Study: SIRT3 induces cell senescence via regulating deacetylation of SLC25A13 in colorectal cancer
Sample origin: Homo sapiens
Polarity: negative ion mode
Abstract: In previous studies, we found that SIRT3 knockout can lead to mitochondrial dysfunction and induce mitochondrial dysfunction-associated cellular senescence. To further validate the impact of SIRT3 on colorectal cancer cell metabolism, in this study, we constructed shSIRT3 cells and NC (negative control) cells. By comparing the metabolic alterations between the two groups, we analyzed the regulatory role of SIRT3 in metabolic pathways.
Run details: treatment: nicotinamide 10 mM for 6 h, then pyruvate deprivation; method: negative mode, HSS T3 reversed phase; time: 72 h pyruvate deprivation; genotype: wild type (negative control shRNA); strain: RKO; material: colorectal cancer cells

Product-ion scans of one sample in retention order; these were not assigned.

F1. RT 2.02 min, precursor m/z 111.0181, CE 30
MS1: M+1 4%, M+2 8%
67.0170:1|67.0285:1|68.0122:1|84.0075:1|111.0181:100

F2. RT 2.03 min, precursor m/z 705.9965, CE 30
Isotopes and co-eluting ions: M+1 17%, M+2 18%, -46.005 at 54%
78.9572:6|230.8534:11|230.9519:4|248.8642:11|255.8498:2|262.9141:6|272.8660:9|302.8741:5|344.8840:9|358.9869:6|359.9940:7|395.8956:6|413.9066:38|438.9012:2|456.8474:2|456.9127:100|457.9120:8|474.9232:50|475.9321:4|488.9019:7|659.9913:43|660.9907:6

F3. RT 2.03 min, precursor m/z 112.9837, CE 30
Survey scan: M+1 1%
68.9939:100|69.0330:4|85.0274:3|112.9837:6

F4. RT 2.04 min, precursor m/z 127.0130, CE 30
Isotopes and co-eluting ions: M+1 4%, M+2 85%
82.0278:100|84.0438:21|127.0129:75

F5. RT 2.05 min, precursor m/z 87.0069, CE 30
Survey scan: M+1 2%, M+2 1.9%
54.5305:3|69.0912:11|87.0069:100

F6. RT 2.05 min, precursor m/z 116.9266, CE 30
59.0121:2|71.0485:1|72.0073:3|73.0277:55|74.0230:4|74.0308:2|99.0069:6|99.9239:13|100.9240:1|116.9267:100

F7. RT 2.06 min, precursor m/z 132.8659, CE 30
71.0121:5|89.0225:1|92.0235:3|107.0344:16|115.0019:8|115.9187:1|132.8660:100

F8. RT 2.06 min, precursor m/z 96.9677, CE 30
78.9572:100|79.9555:3|96.9675:19

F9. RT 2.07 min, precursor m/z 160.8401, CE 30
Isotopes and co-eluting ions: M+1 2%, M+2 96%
59.0120:2|71.0118:1|73.0277:2|83.0118:1|85.0276:3|87.0068:1|103.9181:1|113.0224:1|131.0330:2|143.8633:2|160.8403:100

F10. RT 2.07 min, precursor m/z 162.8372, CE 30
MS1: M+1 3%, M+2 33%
61.9866:1|93.0325:1|119.0483:1|120.0435:1|136.0387:1|162.8373:100

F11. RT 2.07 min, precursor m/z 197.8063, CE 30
61.9866:5|78.9572:2|103.9184:11|122.8922:4|123.9002:3|124.9989:2|141.9107:9|153.8983:5|154.9031:2|160.8403:31|162.8373:87|169.9053:2|197.8064:100

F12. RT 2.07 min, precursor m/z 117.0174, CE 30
59.0120:4|72.0073:7|73.0277:100|74.0229:11|74.0309:4|99.0069:9|99.9239:32|100.9241:3|117.0174:23

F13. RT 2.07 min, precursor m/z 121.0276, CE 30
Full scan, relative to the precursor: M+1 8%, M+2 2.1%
61.9865:1|66.0330:1|94.0279:23|108.0200:1|121.0276:100

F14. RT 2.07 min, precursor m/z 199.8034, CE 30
59.0120:1|61.9865:5|88.9862:7|89.0225:4|103.9183:10|110.9681:12|124.8890:2|125.8970:3|139.1109:4|143.9077:6|155.8953:3|162.8373:62|164.8344:60|199.8033:100

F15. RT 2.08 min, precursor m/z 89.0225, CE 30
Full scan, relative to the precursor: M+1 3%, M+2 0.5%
60.9913:9|71.0119:3|87.0068:3|89.0225:100

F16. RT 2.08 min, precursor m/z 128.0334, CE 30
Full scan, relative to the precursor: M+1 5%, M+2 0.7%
82.0278:2|84.0435:1|85.0277:2|128.0334:100

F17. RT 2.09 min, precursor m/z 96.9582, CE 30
78.9572:100|79.9555:3|96.9582:94

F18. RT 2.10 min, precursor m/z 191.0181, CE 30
57.0329:2|58.9572:6|61.9866:3|85.0276:12|87.0069:20|87.9235:6|102.9469:100|103.9183:3|111.0069:54|112.0102:3|129.0175:4|145.8604:5|146.9368:30|163.8713:3|191.0182:11

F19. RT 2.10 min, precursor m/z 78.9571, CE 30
63.9607:1|68.0717:2|78.9572:100

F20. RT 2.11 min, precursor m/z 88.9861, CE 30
60.9913:100|71.0120:25|87.0070:18|88.9862:53

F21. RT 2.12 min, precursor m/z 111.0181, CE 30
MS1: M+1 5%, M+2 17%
67.0170:1|67.0284:1|68.0122:2|68.0234:1|70.0089:1|83.0120:1|111.0181:100

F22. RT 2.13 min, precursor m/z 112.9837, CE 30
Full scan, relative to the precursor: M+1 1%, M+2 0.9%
68.9939:100|69.0328:9|85.0276:6|112.9838:7

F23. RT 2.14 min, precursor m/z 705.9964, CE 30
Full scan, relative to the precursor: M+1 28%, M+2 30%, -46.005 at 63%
78.9574:5|230.8531:10|248.8647:10|262.9144:7|272.8646:6|302.8755:4|341.8869:3|344.8850:7|359.9941:4|395.8967:5|413.9065:37|438.9019:4|456.9125:100|457.9135:7|474.9223:45|475.9355:4|488.9026:7|659.9905:45|660.9942:5

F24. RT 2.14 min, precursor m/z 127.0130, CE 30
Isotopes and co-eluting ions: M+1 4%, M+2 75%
55.9883:11|71.0213:11|82.0278:100|84.0436:18|127.0135:20

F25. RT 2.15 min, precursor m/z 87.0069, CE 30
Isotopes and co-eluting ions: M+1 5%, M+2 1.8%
58.3617:2|59.0120:8|64.4809:2|69.1083:9|72.3180:2|73.3104:2|87.0069:100

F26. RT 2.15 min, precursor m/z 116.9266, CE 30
59.0120:2|71.0483:1|72.0073:2|73.0277:41|74.0229:4|74.0308:1|99.0069:4|99.9239:14|100.9239:1|116.9267:100

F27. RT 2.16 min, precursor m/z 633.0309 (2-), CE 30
96.9677:9|158.9235:23|176.9339:9|248.8645:8|272.9560:27|282.0371:23|323.0271:10|326.0412:17|328.0565:15|362.0031:15|384.9827:45|402.9931:15|413.9066:23|456.9123:60|457.9131:8|458.9146:9|474.9228:27|606.0717:100|607.0742:22|658.9832:54|659.9893:42|660.9919:9

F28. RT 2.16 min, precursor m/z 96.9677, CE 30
78.9572:100|79.9554:3|96.9675:19

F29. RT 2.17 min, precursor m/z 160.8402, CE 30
59.0121:3|61.9864:1|71.0120:2|73.0277:3|83.0119:1|85.0277:3|87.0068:1|89.0225:1|103.9183:1|113.0221:1|118.0280:1|131.0330:2|143.8632:3|160.8403:100

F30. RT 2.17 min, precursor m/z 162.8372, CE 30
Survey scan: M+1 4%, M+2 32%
61.9866:2|93.0323:1|103.9184:1|119.0485:1|120.0435:1|136.0384:1|162.8374:100

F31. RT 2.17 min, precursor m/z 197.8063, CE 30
61.9866:6|78.9571:3|103.9183:15|122.8922:4|123.8999:4|141.9108:10|153.8980:6|154.9029:2|160.8403:34|162.8374:91|169.9060:3|197.8064:100

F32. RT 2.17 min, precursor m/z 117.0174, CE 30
59.0119:4|71.0484:4|72.0073:7|73.0277:100|74.0229:11|74.0308:3|99.0069:8|99.9239:33|100.9241:3|117.0174:22

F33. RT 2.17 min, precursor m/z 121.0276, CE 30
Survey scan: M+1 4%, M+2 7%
61.9865:2|66.0330:1|94.0280:21|108.0197:1|121.0276:100

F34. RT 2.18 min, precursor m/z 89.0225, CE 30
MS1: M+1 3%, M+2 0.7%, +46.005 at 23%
60.9913:12|71.0121:1|87.0069:3|89.0225:100

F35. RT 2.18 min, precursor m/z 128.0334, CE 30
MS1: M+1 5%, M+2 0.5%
56.9067:1|82.0277:2|84.0437:1|85.0277:1|128.0334:100

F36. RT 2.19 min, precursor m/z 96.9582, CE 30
78.9572:100|79.9555:3|96.9582:88

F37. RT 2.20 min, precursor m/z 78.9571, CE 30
63.9606:1|78.9572:100

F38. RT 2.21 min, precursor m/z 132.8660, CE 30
57.0328:2|66.0079:2|71.0120:6|87.0070:1|87.0430:1|89.0224:1|92.0236:5|107.0344:22|115.0018:9|115.9189:2|132.8660:100

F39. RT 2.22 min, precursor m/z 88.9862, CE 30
59.0119:4|60.9913:100|64.8973:5|71.0120:24|87.0068:17|88.9861:62

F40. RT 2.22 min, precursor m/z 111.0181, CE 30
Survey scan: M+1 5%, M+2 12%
67.0170:2|67.0282:1|68.0123:1|70.0096:1|70.0128:1|70.0279:1|83.0119:1|111.0181:100

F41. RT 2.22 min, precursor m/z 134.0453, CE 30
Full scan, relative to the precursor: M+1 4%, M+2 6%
92.0235:100|107.0345:3|134.0453:13

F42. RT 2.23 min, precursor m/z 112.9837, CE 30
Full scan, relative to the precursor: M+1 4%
68.9939:100|69.0329:11|85.0275:10|112.9838:6

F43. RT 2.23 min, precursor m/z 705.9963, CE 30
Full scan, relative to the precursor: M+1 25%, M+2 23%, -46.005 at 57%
78.9572:6|230.8534:9|248.8644:11|255.8493:4|262.9146:7|272.8648:8|302.8749:4|326.8761:2|344.8854:10|395.8961:4|413.9066:39|414.9101:3|438.9022:4|456.9125:100|457.9139:7|474.9226:43|475.9317:4|488.9041:6|659.9911:52|660.9966:6

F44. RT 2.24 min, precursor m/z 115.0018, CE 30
59.0120:41|70.0280:11|71.0120:100|71.0484:35|72.0437:59|74.0229:74|87.9004:7|88.0387:43|97.9292:13|98.0228:55|99.9241:48|115.0016:14

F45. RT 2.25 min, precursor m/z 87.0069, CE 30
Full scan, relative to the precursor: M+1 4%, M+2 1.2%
51.5719:2|58.6948:2|59.0121:3|69.1071:7|69.1109:4|75.7641:2|87.0069:100

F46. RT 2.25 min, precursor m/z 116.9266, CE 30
59.0121:2|72.0072:2|73.0277:39|74.0230:3|74.0309:1|99.0069:3|99.9240:12|100.9239:1|116.9267:100

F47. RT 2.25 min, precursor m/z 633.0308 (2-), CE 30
96.9678:9|111.0180:7|158.9234:19|176.9342:8|272.9561:21|282.0369:22|323.0269:7|326.0418:10|328.0560:9|362.0038:9|384.9827:39|402.9935:12|413.9059:19|415.9214:6|456.9124:52|458.9126:6|474.9227:25|606.0716:100|607.0748:21|658.9837:46|659.9893:40|660.9901:9

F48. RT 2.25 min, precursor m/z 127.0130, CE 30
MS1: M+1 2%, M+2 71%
68.9846:12|82.0281:100|84.0436:22|127.0130:34

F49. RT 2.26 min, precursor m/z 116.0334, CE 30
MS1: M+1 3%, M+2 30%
59.0120:4|71.0485:3|72.0436:4|73.0277:100|74.0230:5|88.0386:3|98.0227:4|99.0070:9|99.9239:31|116.0335:10

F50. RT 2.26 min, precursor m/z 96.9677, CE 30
78.9572:100|79.9555:2|96.9675:19

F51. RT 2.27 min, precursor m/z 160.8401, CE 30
59.0121:5|71.0121:3|73.0276:5|74.0228:1|81.0325:1|83.0118:1|85.0276:5|89.0224:1|103.9185:2|113.0224:1|131.0331:4|143.8635:2|160.8403:100

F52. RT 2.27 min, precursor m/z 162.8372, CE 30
61.9866:2|93.0326:1|101.0223:1|119.0483:3|120.0435:2|136.0386:2|162.8374:100

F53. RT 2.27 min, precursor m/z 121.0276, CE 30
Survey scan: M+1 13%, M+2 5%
61.9866:2|66.0331:1|94.0279:20|108.0201:1|121.0276:100

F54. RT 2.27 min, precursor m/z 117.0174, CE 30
59.0121:4|72.0072:5|73.0277:100|74.0230:9|74.0311:3|99.0068:9|99.9239:27|100.9240:3|117.0175:23

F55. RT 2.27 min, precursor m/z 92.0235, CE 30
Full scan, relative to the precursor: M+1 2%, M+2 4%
51.7458:1|65.0128:24|68.5944:7|92.0235:100

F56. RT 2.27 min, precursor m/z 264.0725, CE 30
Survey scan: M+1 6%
52.9496:3|78.9570:4|81.9652:2|99.9236:4|128.0334:100|135.0291:16|152.9027:12|196.8931:7|217.9297:66|218.9325:5|218.9821:3|226.9241:4

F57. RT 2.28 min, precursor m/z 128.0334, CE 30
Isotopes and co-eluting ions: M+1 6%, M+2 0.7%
82.0280:1|84.0434:1|85.0275:2|128.0334:100

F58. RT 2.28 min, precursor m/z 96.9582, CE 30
78.9572:100|79.9554:2|96.9582:87

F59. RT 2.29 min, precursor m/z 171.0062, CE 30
78.9572:60|84.0435:6|96.9676:3|99.9240:12|109.0643:12|124.8893:3|126.8792:87|126.9470:3|127.0746:41|127.1111:2|128.0332:8|128.0696:2|130.0852:9|135.0293:100|136.0326:4|171.0045:15

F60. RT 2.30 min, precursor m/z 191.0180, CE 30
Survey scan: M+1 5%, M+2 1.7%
57.0328:3|58.9572:3|85.0276:25|87.0069:35|87.9234:3|102.9469:49|111.0069:100|112.0101:4|129.0174:8|146.9368:16|173.0071:3|191.0182:19

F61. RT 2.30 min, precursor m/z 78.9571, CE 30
63.9607:2|67.8862:2|67.8902:1|78.9572:100

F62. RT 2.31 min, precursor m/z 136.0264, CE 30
66.0160:2|92.0235:38|92.9183:4|93.0205:25|93.0268:100|93.0326:15

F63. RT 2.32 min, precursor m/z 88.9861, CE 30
59.0121:4|60.9913:100|71.0120:21|87.0069:7|88.9862:65
